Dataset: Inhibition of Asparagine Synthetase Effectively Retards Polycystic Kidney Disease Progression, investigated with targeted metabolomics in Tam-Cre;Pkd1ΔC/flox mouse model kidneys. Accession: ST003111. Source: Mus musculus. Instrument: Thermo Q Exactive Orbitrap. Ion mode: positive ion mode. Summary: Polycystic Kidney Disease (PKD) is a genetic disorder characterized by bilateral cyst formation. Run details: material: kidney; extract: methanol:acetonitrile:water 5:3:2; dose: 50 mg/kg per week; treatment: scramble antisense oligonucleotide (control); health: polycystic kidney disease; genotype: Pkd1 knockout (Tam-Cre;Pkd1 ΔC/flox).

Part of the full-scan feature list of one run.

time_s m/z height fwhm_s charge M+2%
53 205.029 7.7e4 2 - -
53 251.993 7.4e4 1 - -
53 174.034 7.2e4 2 - -
53 261.145 6.8e4 2 - -
53 202.029 6.8e4 2 - -
53 256.103 5.6e4 4 - -
53 405.041 5.4e4 2 - -
53 176.055 5.3e4 2 - -
53 304.150 5.1e4 1 - -
53 361.529 5.1e4 3 - -
53 182.081 1.3e6 1 1 -
53 360.025 1.4e5 2 1 -
53 184.058 7.9e4 1 - -
53 206.048 7.1e4 2 - -
53 136.076 5.8e4 2 - -
53 208.064 5.3e4 2 - -
53 152.057 5.2e4 3 - -
53 261.058 4.4e5 4 - -
53 269.088 4.2e5 3 1 -
53 322.107 3.9e5 2 1 -
53 205.064 1.9e5 2 - -
53 338.102 1.2e5 2 - -
54 190.988 2.7e5 13 - -
54 99.014 2.2e5 9 - -
54 291.070 1.7e5 3 - -
54 173.977 6.3e4 13 - -
54 142.966 1.5e5 12 - -
54 170.982 1.4e5 15 - -
54 110.522 7.1e4 4 - -
54 589.044 5.1e4 9 - -
54 90.008 8.1e4 3 - -
54 405.009 2.4e5 12 - -
54 168.013 6.7e4 9 - -
55 89.507 1.6e6 7 - -
55 126.972 1.9e5 15 - -
55 86.097 5.6e5 10 1 -
55 204.087 1.1e5 10 - -
55 630.071 6.5e4 11 - -
55 213.980 1.8e5 9 - -
56 244.998 1.2e5 8 - -
56 90.008 9.6e4 1 - -
56 214.004 1.4e5 15 - -
56 257.007 7.0e4 9 - -
57 176.038 1.9e5 9 - -
57 89.507 1.6e6 1 - -
58 89.507 1.6e6 2 - -
58 99.512 1.6e6 11 - -
58 90.008 8.3e4 2 - -
58 99.014 2.2e5 5 - -
58 110.522 7.9e4 3 - -
59 171.993 2.7e5 5 - -
60 292.202 2.2e5 2 - -
60 147.044 1.5e5 2 - -
60 146.605 1.1e5 2 - -
60 146.165 1.0e5 2 - -
60 235.961 6.8e4 8 - -
60 276.144 7.1e4 3 - -
60 110.522 7.9e4 2 - -
61 90.008 1.1e5 3 - -
61 258.977 1.0e5 8 - -
61 163.062 6.0e4 8 - -
61 300.084 6.9e4 4 - -
62 194.118 5.5e4 4 - -
62 162.058 9.9e5 9 - -
62 464.081 2.4e5 3 1 -
62 314.091 1.7e5 2 2 -
62 99.512 1.7e6 6 1 -
63 89.507 1.8e6 3 - -
63 145.032 7.8e4 8 - -
63 218.139 6.9e5 4 1 -
63 110.522 9.3e4 2 - -
63 111.020 1.2e6 18 - -
63 262.165 1.0e5 4 - -
64 153.066 5.2e4 10 - -
64 99.014 2.5e5 8 - -
64 112.520 5.2e4 7 - -
64 232.980 2.4e5 6 - -
64 173.078 9.7e4 9 - -
64 148.019 6.8e4 46 - -
65 217.957 5.7e4 5 - -
65 177.055 6.7e4 3 - -
65 154.967 7.8e4 48 - -
66 99.512 1.7e6 3 - -
66 110.522 1.1e5 4 - -
67 250.093 1.6e5 7 1 -
68 90.526 1.2e6 23 - -
68 91.006 1.9e5 52 - -
68 143.040 1.0e5 42 - -
69 85.076 5.7e4 10 - -
69 81.521 4.6e5 56 - -
69 90.009 1.2e5 9 - -
70 99.014 2.7e5 2 - -
70 82.537 5.7e5 59 - -
71 166.086 7.7e5 6 - -
71 110.542 6.4e4 42 - -
71 112.520 5.3e4 7 - -
71 90.526 1.2e6 16 - -
71 119.086 5.7e5 66 - -
72 110.522 9.6e4 2 - -
73 299.062 5.4e4 46 - -
73 90.009 1.1e5 4 - -
73 83.536 8.2e4 40 - -
73 131.082 6.3e4 30 - -
73 104.542 5.7e4 31 - -
73 101.012 5.4e4 27 - -
73 89.507 1.7e6 1 - -
73 90.055 2.4e5 53 - -
74 83.038 7.1e4 44 - -
74 99.512 1.8e6 1 - -
74 89.507 1.7e6 1 - -
74 166.086 1.0e6 3 - -
75 113.528 8.1e4 52 - -
76 166.086 9.6e5 1 - -
76 99.014 2.4e5 6 - -
76 110.522 9.0e4 3 - -
76 130.008 8.7e4 49 - -
76 135.081 5.2e4 59 - -
77 120.024 5.6e4 44 - -
78 70.013 1.6e5 47 - -
78 139.982 5.1e4 30 - -
78 131.904 5.8e4 60 - -
79 90.009 1.1e5 7 - -
79 176.013 1.2e5 46 - -
80 87.004 1.7e5 56 - -
80 99.014 2.5e5 3 - -
80 174.957 5.9e4 55 - -
82 219.080 6.3e4 15 - -
83 148.977 4.5e5 45 - -
84 108.518 1.1e5 72 - -
84 73.065 5.2e4 12 - -
84 120.081 1.5e5 18 - -
84 166.086 1.3e6 8 1 -
84 143.959 6.9e4 56 - -
84 158.003 5.0e5 47 - -
85 79.018 2.3e5 51 - -
85 162.998 6.6e4 36 - -
85 88.023 5.4e4 25 - -
86 110.522 8.2e4 3 - -
86 91.028 7.3e4 44 - -
86 445.120 5.4e4 59 - -
87 101.096 1.3e5 53 - -
87 125.986 1.2e5 46 - -
87 90.008 1.2e5 6 - -
87 161.970 7.3e4 43 - -
88 90.526 1.1e6 21 - -
88 100.014 1.3e5 53 - -
89 128.904 5.3e4 60 - -
89 130.967 4.5e5 46 - -
89 236.939 2.3e5 43 - -
89 254.949 1.2e5 42 - -
89 255.232 1.1e5 76 - -
89 159.965 1.5e5 44 - -
89 73.532 9.8e4 32 - -
89 151.035 8.2e4 59 - -
90 110.522 8.7e4 3 - -
90 265.886 6.4e4 11 - -
90 156.966 2.8e5 44 - -
90 186.956 1.6e6 33 - -
90 255.376 1.5e5 24 - -
90 159.962 1.1e5 44 - -
90 252.886 5.4e4 29 - -
91 200.972 2.1e5 58 - -
91 261.891 5.4e4 19 - -
91 99.014 2.4e5 3 - -
91 83.086 5.1e4 55 - -
91 101.509 1.1e5 58 - -
92 90.009 1.1e5 4 - -
92 110.522 8.9e4 1 - -
92 112.520 5.4e4 11 - -
93 89.507 1.6e6 1 - -
93 217.003 7.1e4 46 - -
93 87.081 2.2e5 50 - -
93 297.082 1.7e5 52 - -
93 223.064 9.5e4 52 - -
93 99.044 5.9e4 58 - -
93 291.378 7.4e4 32 - -
94 90.008 9.5e4 3 - -
94 89.507 1.7e6 1 - -
95 259.402 6.8e4 15 - -
96 171.993 6.8e5 47 - -
96 110.522 9.1e4 5 - -
96 117.935 5.6e4 29 - -
96 176.972 9.2e5 37 1 -
96 114.972 2.9e5 46 - -
96 266.884 1.9e5 46 - -
96 96.961 7.0e4 42 - -
97 146.081 9.9e4 29 - -
98 186.956 1.6e6 4 - -
98 110.522 1.0e5 2 - -
98 90.008 9.2e4 3 - -
98 163.940 5.8e4 34 - -
98 112.520 5.4e4 5 - -
98 99.056 6.5e4 58 - -
100 90.008 7.6e4 1 - -
101 84.045 4.9e5 56 - -
101 110.522 9.2e4 3 - -
101 258.887 7.8e4 29 - -
101 195.123 6.1e4 5 - -
101 301.888 7.3e4 16 - -
102 194.118 2.4e5 2 - -
